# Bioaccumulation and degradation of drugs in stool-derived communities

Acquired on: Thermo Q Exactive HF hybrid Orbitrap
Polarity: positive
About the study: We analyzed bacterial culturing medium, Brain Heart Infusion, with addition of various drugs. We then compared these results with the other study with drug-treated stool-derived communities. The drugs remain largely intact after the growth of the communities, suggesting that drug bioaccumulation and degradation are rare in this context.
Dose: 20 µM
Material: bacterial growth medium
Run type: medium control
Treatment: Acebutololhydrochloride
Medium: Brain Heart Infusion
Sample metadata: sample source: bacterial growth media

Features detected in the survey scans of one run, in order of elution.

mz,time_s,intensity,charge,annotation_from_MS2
88.0397,168,7.5e6,-,
517.2998,168,6.9e6,1,
501.2663,168,6.7e6,1,
231.1451,168,6.5e6,1,
190.1186,168,5.2e6,-,
244.1292,168,9.0e7,1,
568.8374,168,2.4e7,2,
294.1812,168,2.1e7,1,
182.0924,168,8.6e6,1,C8H12N3O2+
266.1235,168,6.5e6,1,C10H20NO7+
288.2030,169,5.6e7,1,
60.0449,169,8.4e6,-,
133.0608,169,1.3e8,1,
260.1969,169,7.5e7,1,C12H26N3O3+
87.0557,169,7.7e6,-,
116.0344,169,5.7e6,-,
148.0604,170,4.6e8,1,C5H10NO4+
130.0500,170,7.2e7,1,
229.1295,170,4.8e7,1,C9H17N4O3+
260.1241,170,3.7e7,1,C10H18N3O5+
84.0448,170,3.4e7,1,
102.0552,170,1.5e7,-,
631.3228,170,5.1e6,1,
176.1029,170,1.4e7,1,Citrulline; C6H13N3O3 [M+H]+
221.1131,170,8.4e6,-,
397.2194,170,5.7e7,1,C17H29N6O5+
230.1135,170,3.7e7,-,
216.0631,170,3.3e7,1,
219.0975,170,1.4e7,1,
345.2245,170,1.3e7,1,
203.1391,170,4.8e6,-,
395.1673,171,6.4e6,1,C16H23N6O6+
203.1503,171,2.5e7,1,
361.1717,171,1.9e7,1,
345.2495,171,6.8e6,1,
525.3396,172,6.6e7,1,C25H45N6O6+
177.0870,172,1.5e7,-,
263.1734,172,1.5e7,2,
317.2182,172,1.2e7,1,
237.0903,172,7.3e6,-,C8H17N2O4S+
